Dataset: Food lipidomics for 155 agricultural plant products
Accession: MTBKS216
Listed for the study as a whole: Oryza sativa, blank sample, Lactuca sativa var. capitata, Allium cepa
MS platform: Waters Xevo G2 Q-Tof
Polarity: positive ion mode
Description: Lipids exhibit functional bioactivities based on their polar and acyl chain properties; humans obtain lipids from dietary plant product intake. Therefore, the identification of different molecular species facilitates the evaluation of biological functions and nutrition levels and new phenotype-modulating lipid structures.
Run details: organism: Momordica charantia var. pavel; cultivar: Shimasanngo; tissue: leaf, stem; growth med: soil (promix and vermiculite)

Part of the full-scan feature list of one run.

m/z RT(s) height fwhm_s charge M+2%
892.5178 281 1.2e3 8 - -
170.1302 281 6.4e2 32 - -
947.5918 281 3.9e2 10 - -
967.5315 282 8.2e2 14 - -
787.4482 282 3.8e2 11 - -
151.1232 282 3.5e2 18 - -
784.6625 284 1.7e3 6 - -
207.1588 284 4.6e2 24 - -
949.5548 284 3.6e2 11 - -
640.5484 285 1.3e3 5 - -
965.5627 285 1.0e3 16 - -
169.1336 285 7.4e2 30 - -
567.4193 285 3.7e2 24 - -
680.6138 287 8.1e2 14 - -
427.3705 287 4.3e2 16 - -
664.5632 289 1.0e3 9 - -
750.6273 292 5.8e2 10 - -
654.5581 294 9.8e2 15 - -
169.1358 294 7.4e2 27 - -
128.1096 294 5.9e2 7 - -
1194.8156 296 1.7e3 7 - -
551.4169 296 1.2e3 11 - -
188.9621 296 5.8e2 25 - -
190.9599 296 5.8e2 33 - -
931.5894 296 4.8e2 10 - -
391.2823 298 1.3e3 43 - -
600.5065 298 1.0e3 7 - -
897.6705 298 6.7e2 8 - -
896.6866 298 5.5e2 13 - -
905.5019 299 7.3e2 11 - -
842.6799 299 6.5e2 10 - -
691.5038 299 4.0e2 15 - -
904.5450 300 1.1e3 14 - -
430.3765 300 7.8e2 15 - -
171.1501 300 6.3e2 35 - -
845.5749 300 6.2e2 19 - -
199.1727 300 4.7e2 37 - -
183.1495 300 4.1e2 10 - -
114.0928 301 5.6e2 24 - -
642.5745 301 5.1e2 8 - -
831.5843 303 3.7e2 6 - -
852.6510 305 1.2e3 8 - -
263.2373 305 1.2e3 6 - -
810.5816 305 9.2e2 9 - -
712.4777 305 9.1e2 15 - -
796.5765 305 8.5e2 13 - -
751.5189 305 7.9e2 6 - -
640.5830 305 4.2e2 6 - -
151.1253 305 3.8e2 9 - -
631.4695 307 1.7e3 6 - -
149.0232 307 9.4e2 43 - -
598.4372 307 8.7e2 12 - -
904.5549 307 7.1e2 9 - -
888.5478 308 1.2e3 13 - -
170.1314 308 9.7e2 14 - -
516.4993 308 6.4e2 10 - -
149.0259 308 6.0e2 15 - -
783.6371 308 5.5e2 8 - -
593.4638 308 4.5e2 9 - -
924.5300 309 1.3e3 8 - -
639.5618 309 1.0e3 11 - -
688.4942 309 9.3e2 14 - -
188.9593 309 9.0e2 23 - -
857.6135 311 8.0e2 11 - -
713.4936 311 3.7e2 15 - -
938.7108 313 9.5e2 7 - -
573.4781 313 5.3e2 10 - -
893.9293 316 1.7e3 8 - -
951.6101 316 1.1e3 16 - -
896.0862 316 6.4e2 8 - -
894.0771 316 5.1e2 12 - -
1549.1102 316 4.8e2 10 - -
896.9440 316 6.5e2 3 - -
895.2120 316 5.9e2 8 - -
896.6935 316 5.3e2 10 - -
805.6669 318 6.4e2 12 - -
572.4442 318 6.3e2 8 - -
903.5373 318 5.0e2 15 - -
953.5960 320 1.5e3 14 - -
804.6626 320 5.2e2 12 - -
680.6191 322 1.3e3 19 - -
568.4207 322 8.9e2 8 - -
391.2833 324 1.1e3 10 - -
874.5912 324 8.6e2 31 - -
689.4921 324 7.5e2 21 - -
779.5461 324 6.9e2 14 - -
626.5689 324 6.5e2 12 - -
762.6061 324 4.6e2 10 - -
713.4904 324 4.1e2 14 - -
757.5649 326 1.7e3 16 - -
339.2885 326 1.6e3 9 - -
782.5715 326 1.4e3 10 1 -
578.5296 326 1.2e3 16 - -
714.5089 326 8.1e2 11 - -
664.6213 326 6.4e2 11 - -
149.0221 328 7.1e2 19 - -
1026.7712 330 1.0e3 5 - -
880.6823 330 9.7e2 7 - -
579.5251 330 9.0e2 9 - -
712.4887 330 8.9e2 14 - -
